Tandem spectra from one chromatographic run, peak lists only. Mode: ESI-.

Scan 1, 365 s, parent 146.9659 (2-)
| peak_mz | abundance |
| ---: | ---: |
| 57.9750 | 7 |
| 61.9878 | 100 |
| 103.9567 | 2 |

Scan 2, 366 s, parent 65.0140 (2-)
| peak_mz | abundance |
| ---: | ---: |
| 64.0062 | 4 |
| 65.0140 | 100 |

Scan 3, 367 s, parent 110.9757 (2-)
| peak_mz | abundance |
| ---: | ---: |
| 79.9570 | 9 |
| 80.9649 | 2 |
| 95.9522 | 2 |
| 110.9757 | 100 |

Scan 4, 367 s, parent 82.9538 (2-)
| peak_mz | abundance |
| ---: | ---: |
| 66.9587 | 4 |
| 82.9539 | 100 |

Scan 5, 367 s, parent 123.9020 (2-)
| peak_mz | abundance |
| ---: | ---: |
| 79.9570 | 2 |
| 123.9020 | 100 |

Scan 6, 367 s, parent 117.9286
| peak_mz | abundance |
| ---: | ---: |
| 100.9259 | 10 |
| 117.9287 | 100 |

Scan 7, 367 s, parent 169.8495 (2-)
| peak_mz | abundance |
| ---: | ---: |
| 78.9185 | 6 |
| 80.9165 | 12 |
| 126.0017 | 1 |
| 134.8656 | 1 |
| 145.2031 | 1 |
| 169.8496 | 100 |

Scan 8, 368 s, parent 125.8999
| peak_mz | abundance |
| ---: | ---: |
| 56.9799 | 1 |
| 57.9749 | 1 |
| 119.9833 | 1 |
| 125.8998 | 100 |

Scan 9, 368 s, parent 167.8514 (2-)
| peak_mz | abundance |
| ---: | ---: |
| 56.1977 | 1 |
| 72.8624 | 1 |
| 77.6824 | 1 |
| 78.9185 | 16 |
| 79.5139 | 1 |
| 95.0607 | 1 |
| 96.7753 | 1 |
| 102.0623 | 1 |
| 117.5810 | 1 |
| 132.8678 | 1 |
| 140.8868 | 1 |
| 153.0068 | 1 |
| 166.1780 | 1 |
| 167.8516 | 100 |
| 174.2668 | 1 |
| 178.4863 | 1 |
| 183.7467 | 1 |

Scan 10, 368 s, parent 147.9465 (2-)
| peak_mz | abundance |
| ---: | ---: |
| 103.9567 | 100 |
| 147.9465 | 6 |

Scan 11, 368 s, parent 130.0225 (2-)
| peak_mz | abundance |
| ---: | ---: |
| 60.4769 | 4 |
| 77.9817 | 5 |
| 83.7862 | 4 |
| 83.8742 | 4 |
| 84.0190 | 5 |
| 85.0292 | 35 |
| 86.0326 | 100 |
| 87.2290 | 6 |
| 88.4927 | 5 |
| 100.5778 | 6 |
| 107.3382 | 5 |
| 110.0761 | 5 |
| 112.6253 | 5 |
| 123.6646 | 5 |
| 130.0229 | 13 |

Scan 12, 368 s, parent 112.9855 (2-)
| peak_mz | abundance |
| ---: | ---: |
| 50.0451 | 3 |
| 50.1370 | 3 |
| 59.1026 | 3 |
| 59.9180 | 3 |
| 60.0969 | 3 |
| 68.9953 | 100 |
| 69.5199 | 3 |
| 76.2569 | 3 |
| 81.9529 | 7 |
| 85.4547 | 4 |
| 89.7562 | 3 |
| 95.9521 | 5 |
| 100.9623 | 3 |
| 102.3101 | 3 |
| 110.0026 | 3 |
| 119.1143 | 3 |

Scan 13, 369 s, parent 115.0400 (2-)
| peak_mz | abundance |
| ---: | ---: |
| 69.0341 | 2 |
| 71.0498 | 100 |
| 97.0294 | 14 |
| 115.0400 | 60 |

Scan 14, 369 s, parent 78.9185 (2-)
| peak_mz | abundance |
| ---: | ---: |
| 78.9185 | 100 |

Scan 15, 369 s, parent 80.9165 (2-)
| peak_mz | abundance |
| ---: | ---: |
| 80.9165 | 100 |

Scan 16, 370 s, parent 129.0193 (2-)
| peak_mz | abundance |
| ---: | ---: |
| 85.0293 | 100 |
| 129.0193 | 12 |

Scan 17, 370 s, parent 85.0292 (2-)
| peak_mz | abundance |
| ---: | ---: |
| 68.9558 | 5 |
| 85.0292 | 100 |

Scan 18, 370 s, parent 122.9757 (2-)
| peak_mz | abundance |
| ---: | ---: |
| 64.9697 | 2 |
| 79.9570 | 53 |
| 94.9807 | 51 |
| 122.9758 | 100 |

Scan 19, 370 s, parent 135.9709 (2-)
| peak_mz | abundance |
| ---: | ---: |
| 50.2434 | 1 |
| 55.4512 | 1 |
| 55.5657 | 1 |
| 58.2925 | 1 |
| 63.3739 | 1 |
| 67.6516 | 1 |
| 74.9072 | 1 |
| 80.9648 | 5 |
| 82.1730 | 1 |
| 83.2876 | 1 |
| 95.7398 | 1 |
| 105.9604 | 3 |
| 109.9420 | 31 |
| 111.4185 | 1 |
| 118.8098 | 1 |
| 119.5307 | 1 |
| 122.6772 | 1 |
| 135.9710 | 100 |

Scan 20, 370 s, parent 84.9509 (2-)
| peak_mz | abundance |
| ---: | ---: |
| 68.9558 | 3 |
| 84.9510 | 100 |

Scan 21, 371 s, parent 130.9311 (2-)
| peak_mz | abundance |
| ---: | ---: |
| 53.6157 | 1 |
| 58.1938 | 1 |
| 69.0801 | 1 |
| 76.7240 | 1 |
| 85.0292 | 2 |
| 85.0657 | 5 |
| 87.0449 | 26 |
| 103.5012 | 1 |
| 106.8536 | 1 |
| 107.1098 | 2 |
| 109.2982 | 1 |
| 113.0608 | 9 |
| 120.6401 | 1 |
| 130.9312 | 100 |

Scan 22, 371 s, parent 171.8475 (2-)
| peak_mz | abundance |
| ---: | ---: |
| 52.4057 | 1 |
| 68.4969 | 1 |
| 80.9165 | 17 |
| 82.1577 | 1 |
| 102.8481 | 1 |
| 125.1853 | 1 |
| 125.7673 | 1 |
| 145.8672 | 1 |
| 148.6884 | 1 |
| 159.8100 | 1 |
| 165.0782 | 1 |
| 171.8478 | 100 |
| 176.8033 | 1 |
| 179.2336 | 1 |

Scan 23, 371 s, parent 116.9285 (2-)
| peak_mz | abundance |
| ---: | ---: |
| 99.9258 | 11 |
| 116.9286 | 100 |

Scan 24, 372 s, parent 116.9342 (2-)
| peak_mz | abundance |
| ---: | ---: |
| 99.9258 | 100 |

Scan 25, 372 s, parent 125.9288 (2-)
| peak_mz | abundance |
| ---: | ---: |
| 56.9798 | 1 |
| 71.4538 | 1 |
| 83.7587 | 1 |
| 96.3404 | 1 |
| 99.5980 | 1 |
| 125.9289 | 100 |
| 131.1211 | 1 |
| 141.0475 | 1 |

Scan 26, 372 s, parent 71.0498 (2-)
| peak_mz | abundance |
| ---: | ---: |
| 54.4320 | 7 |
| 56.2119 | 6 |
| 57.7615 | 6 |
| 61.7497 | 7 |
| 65.1626 | 6 |
| 65.4567 | 6 |
| 65.7798 | 6 |
| 68.9559 | 7 |
| 71.0498 | 100 |

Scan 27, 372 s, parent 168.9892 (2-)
| peak_mz | abundance |
| ---: | ---: |
| 52.8321 | 4 |
| 54.9681 | 4 |
| 62.3289 | 4 |
| 65.8925 | 3 |
| 72.9100 | 4 |
| 78.4409 | 4 |
| 78.9186 | 18 |
| 80.9166 | 34 |
| 82.0370 | 4 |
| 96.8006 | 3 |
| 102.8151 | 4 |
| 113.8179 | 4 |
| 129.1176 | 4 |
| 137.6073 | 4 |
| 149.5923 | 5 |
| 158.0843 | 4 |
| 164.7611 | 5 |
| 168.9893 | 100 |

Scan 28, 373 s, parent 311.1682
| peak_mz | abundance |
| ---: | ---: |
| 159.9006 | 1 |
| 183.0122 | 3 |
| 196.0345 | 1 |
| 205.0816 | 1 |
| 258.7452 | 1 |
| 258.9777 | 1 |
| 277.3134 | 1 |
| 311.1686 | 100 |

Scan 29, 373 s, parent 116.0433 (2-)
| peak_mz | abundance |
| ---: | ---: |
| 71.0498 | 25 |
| 72.0532 | 100 |
| 98.0328 | 16 |
| 99.9258 | 74 |
| 116.0434 | 81 |

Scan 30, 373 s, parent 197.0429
| peak_mz | abundance |
| ---: | ---: |
| 71.0498 | 8 |
| 94.9807 | 2 |
| 115.0400 | 100 |

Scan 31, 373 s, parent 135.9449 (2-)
| peak_mz | abundance |
| ---: | ---: |
| 51.3490 | 2 |
| 53.3143 | 2 |
| 53.5693 | 2 |
| 63.9147 | 2 |
| 67.0527 | 2 |
| 69.5658 | 2 |
| 80.9648 | 16 |
| 86.2291 | 2 |
| 94.9511 | 2 |
| 100.1127 | 2 |
| 106.4763 | 3 |
| 109.9420 | 79 |
| 135.9451 | 100 |
| 146.9510 | 3 |
| 148.1690 | 2 |

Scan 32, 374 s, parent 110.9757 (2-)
| peak_mz | abundance |
| ---: | ---: |
| 79.9570 | 9 |
| 80.9649 | 1 |
| 95.9521 | 2 |
| 110.9757 | 100 |

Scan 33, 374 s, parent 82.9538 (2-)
| peak_mz | abundance |
| ---: | ---: |
| 66.9587 | 3 |
| 82.9539 | 100 |

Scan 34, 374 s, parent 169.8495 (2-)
| peak_mz | abundance |
| ---: | ---: |
| 78.9186 | 5 |
| 80.9165 | 13 |
| 169.8496 | 100 |

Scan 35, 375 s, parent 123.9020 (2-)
| peak_mz | abundance |
| ---: | ---: |
| 79.9571 | 3 |
| 94.9807 | 1 |
| 95.9841 | 1 |
| 123.9020 | 100 |

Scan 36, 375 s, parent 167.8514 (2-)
| peak_mz | abundance |
| ---: | ---: |
| 78.9185 | 17 |
| 132.8677 | 1 |
| 167.8516 | 100 |

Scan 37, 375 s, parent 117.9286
| peak_mz | abundance |
| ---: | ---: |
| 100.9259 | 11 |
| 117.9287 | 100 |

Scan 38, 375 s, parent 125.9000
| peak_mz | abundance |
| ---: | ---: |
| 56.9798 | 2 |
| 57.9750 | 1 |
| 125.8998 | 100 |

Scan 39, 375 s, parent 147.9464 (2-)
| peak_mz | abundance |
| ---: | ---: |
| 59.0132 | 3 |
| 103.9567 | 100 |
| 147.9465 | 6 |

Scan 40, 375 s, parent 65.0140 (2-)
| peak_mz | abundance |
| ---: | ---: |
| 52.8145 | 1 |
| 65.0140 | 100 |

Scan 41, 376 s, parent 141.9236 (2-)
| peak_mz | abundance |
| ---: | ---: |
| 59.0131 | 4 |
| 60.0166 | 3 |
| 67.8572 | 3 |
| 69.0181 | 3 |
| 70.7296 | 2 |
| 72.2374 | 3 |
| 72.4675 | 3 |
| 95.6940 | 3 |
| 99.9258 | 100 |
| 109.9339 | 81 |
| 119.7913 | 3 |
| 124.5398 | 2 |
| 127.6639 | 3 |
| 129.9930 | 3 |
| 132.5845 | 3 |
| 132.8758 | 2 |
| 141.9237 | 30 |
| 146.3257 | 3 |

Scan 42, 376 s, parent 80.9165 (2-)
| peak_mz | abundance |
| ---: | ---: |
| 80.9165 | 100 |

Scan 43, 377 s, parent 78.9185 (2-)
| peak_mz | abundance |
| ---: | ---: |
| 78.9185 | 100 |

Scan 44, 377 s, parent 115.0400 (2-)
| peak_mz | abundance |
| ---: | ---: |
| 71.0498 | 100 |
| 97.0294 | 15 |
| 115.0401 | 63 |

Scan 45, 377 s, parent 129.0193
| peak_mz | abundance |
| ---: | ---: |
| 85.0293 | 100 |
| 129.0194 | 10 |

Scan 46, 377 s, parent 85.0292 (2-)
| peak_mz | abundance |
| ---: | ---: |
| 68.9558 | 5 |
| 85.0293 | 100 |

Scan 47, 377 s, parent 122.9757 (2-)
| peak_mz | abundance |
| ---: | ---: |
| 59.0133 | 1 |
| 64.9698 | 3 |
| 79.9571 | 53 |
| 94.9808 | 49 |
| 122.9758 | 100 |

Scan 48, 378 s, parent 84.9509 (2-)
| peak_mz | abundance |
| ---: | ---: |
| 68.9558 | 3 |
| 84.9510 | 100 |

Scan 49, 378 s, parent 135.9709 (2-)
| peak_mz | abundance |
| ---: | ---: |
| 59.0900 | 1 |
| 80.9649 | 7 |
| 82.9611 | 1 |
| 85.5476 | 1 |
| 92.0724 | 1 |
| 98.5557 | 1 |
| 101.6643 | 1 |
| 105.9605 | 2 |
| 109.9420 | 34 |
| 135.9710 | 100 |
| 140.8995 | 1 |
| 143.6171 | 1 |

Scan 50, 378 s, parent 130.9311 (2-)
| peak_mz | abundance |
| ---: | ---: |
| 59.0133 | 1 |
| 62.1778 | 1 |
| 68.9977 | 1 |
| 71.0497 | 1 |
| 73.0290 | 1 |
| 77.5648 | 1 |
| 82.8863 | 1 |
| 84.0855 | 1 |
| 85.0293 | 2 |
| 85.0656 | 8 |
| 87.0449 | 30 |
| 92.5641 | 1 |
| 113.0608 | 11 |
| 114.6602 | 1 |
| 125.9525 | 1 |
| 129.0557 | 1 |
| 130.9312 | 100 |
| 141.7811 | 1 |

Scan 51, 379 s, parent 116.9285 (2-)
| peak_mz | abundance |
| ---: | ---: |
| 99.9258 | 11 |
| 116.9286 | 100 |

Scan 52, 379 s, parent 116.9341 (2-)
| peak_mz | abundance |
| ---: | ---: |
| 99.9258 | 100 |

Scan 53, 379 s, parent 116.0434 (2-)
| peak_mz | abundance |
| ---: | ---: |
| 71.0498 | 21 |
| 72.0532 | 100 |
| 98.0329 | 17 |
| 99.9258 | 44 |
| 116.0435 | 78 |

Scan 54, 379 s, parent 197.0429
| peak_mz | abundance |
| ---: | ---: |
| 71.0498 | 8 |
| 115.0401 | 100 |

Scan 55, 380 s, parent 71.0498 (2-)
| peak_mz | abundance |
| ---: | ---: |
| 51.8236 | 3 |
| 52.8488 | 3 |
| 59.4342 | 3 |
| 66.2783 | 3 |
| 68.8385 | 3 |
| 71.0498 | 100 |
| 73.4109 | 3 |
| 79.1924 | 3 |
| 81.5676 | 3 |
| 88.1104 | 3 |
| 88.7030 | 3 |

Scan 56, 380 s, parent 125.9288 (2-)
| peak_mz | abundance |
| ---: | ---: |
| 56.9798 | 2 |
| 57.9750 | 3 |
| 125.9289 | 100 |

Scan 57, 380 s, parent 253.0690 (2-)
| peak_mz | abundance |
| ---: | ---: |
| 71.0498 | 9 |
| 97.0294 | 4 |
| 115.0400 | 100 |

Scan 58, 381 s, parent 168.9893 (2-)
| peak_mz | abundance |
| ---: | ---: |
| 51.6767 | 3 |
| 53.6402 | 4 |
| 55.5328 | 3 |
| 62.7460 | 4 |
| 63.7505 | 4 |
| 66.2524 | 3 |
| 70.4084 | 3 |
| 74.4814 | 3 |
| 78.2180 | 4 |
| 80.9165 | 8 |
| 85.7843 | 4 |
| 85.9532 | 5 |
| 131.1681 | 4 |
| 134.8649 | 6 |
| 145.5559 | 4 |
| 151.2896 | 4 |
| 168.9894 | 100 |

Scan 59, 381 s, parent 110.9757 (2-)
| peak_mz | abundance |
| ---: | ---: |
| 79.9570 | 9 |
| 80.9649 | 2 |
| 95.9522 | 2 |
| 110.9757 | 100 |

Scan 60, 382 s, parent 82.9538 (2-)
| peak_mz | abundance |
| ---: | ---: |
| 66.9587 | 4 |
| 82.9539 | 100 |

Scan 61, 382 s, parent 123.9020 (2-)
| peak_mz | abundance |
| ---: | ---: |
| 79.9571 | 3 |
| 94.9808 | 1 |
| 95.9800 | 1 |
| 95.9842 | 1 |
| 123.9021 | 100 |

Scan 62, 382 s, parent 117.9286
| peak_mz | abundance |
| ---: | ---: |
| 100.9259 | 11 |
| 117.9287 | 100 |

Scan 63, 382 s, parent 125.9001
| peak_mz | abundance |
| ---: | ---: |
| 56.9798 | 1 |
| 57.9750 | 1 |
| 125.8998 | 100 |

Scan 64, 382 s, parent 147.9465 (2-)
| peak_mz | abundance |
| ---: | ---: |
| 59.0132 | 3 |
| 103.9567 | 100 |
| 147.9464 | 7 |

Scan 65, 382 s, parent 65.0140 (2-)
| peak_mz | abundance |
| ---: | ---: |
| 52.8147 | 1 |
| 65.0140 | 100 |

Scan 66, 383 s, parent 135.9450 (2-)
| peak_mz | abundance |
| ---: | ---: |
| 80.9649 | 9 |
| 105.9604 | 2 |
| 109.9420 | 77 |
| 135.9451 | 100 |

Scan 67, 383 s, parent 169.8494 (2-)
| peak_mz | abundance |
| ---: | ---: |
| 59.9539 | 1 |
| 64.1102 | 1 |
| 69.4298 | 1 |
| 78.9186 | 3 |
| 80.9165 | 13 |
| 107.8594 | 1 |
| 116.9084 | 1 |
| 118.6769 | 1 |
| 118.8669 | 1 |
| 122.6008 | 1 |
| 126.0017 | 1 |
| 132.8677 | 2 |
| 134.8651 | 3 |
| 142.0904 | 1 |
| 151.5492 | 1 |
| 169.8496 | 100 |
| 178.9779 | 1 |
| 181.3044 | 1 |

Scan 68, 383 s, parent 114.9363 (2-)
| peak_mz | abundance |
| ---: | ---: |
| 71.0498 | 100 |
| 97.0294 | 13 |
| 114.9365 | 60 |

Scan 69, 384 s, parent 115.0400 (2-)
| peak_mz | abundance |
| ---: | ---: |
| 71.0498 | 100 |
| 97.0294 | 13 |
| 115.0401 | 62 |

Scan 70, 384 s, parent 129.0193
| peak_mz | abundance |
| ---: | ---: |
| 85.0293 | 100 |
| 129.0193 | 11 |

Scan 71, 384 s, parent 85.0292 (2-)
| peak_mz | abundance |
| ---: | ---: |
| 68.9558 | 5 |
| 85.0292 | 100 |
| 87.4214 | 1 |

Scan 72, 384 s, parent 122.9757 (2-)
| peak_mz | abundance |
| ---: | ---: |
| 59.0133 | 1 |
| 64.9698 | 2 |
| 79.9570 | 52 |
| 94.9807 | 51 |
| 122.9758 | 100 |

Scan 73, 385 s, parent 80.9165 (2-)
| peak_mz | abundance |
| ---: | ---: |
| 80.9165 | 100 |
| 80.9649 | 1 |

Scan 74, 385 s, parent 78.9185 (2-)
| peak_mz | abundance |
| ---: | ---: |
| 63.9619 | 1 |
| 78.9185 | 100 |

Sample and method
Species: Mus musculus
Acquired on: Thermo Exactive Plus Orbitrap
Treatment: cystine starvation plus LPS
Material: bone marrow-derived macrophages
Method: HILIC, negative mode
Genotype: wild type
Time: 9 h
Run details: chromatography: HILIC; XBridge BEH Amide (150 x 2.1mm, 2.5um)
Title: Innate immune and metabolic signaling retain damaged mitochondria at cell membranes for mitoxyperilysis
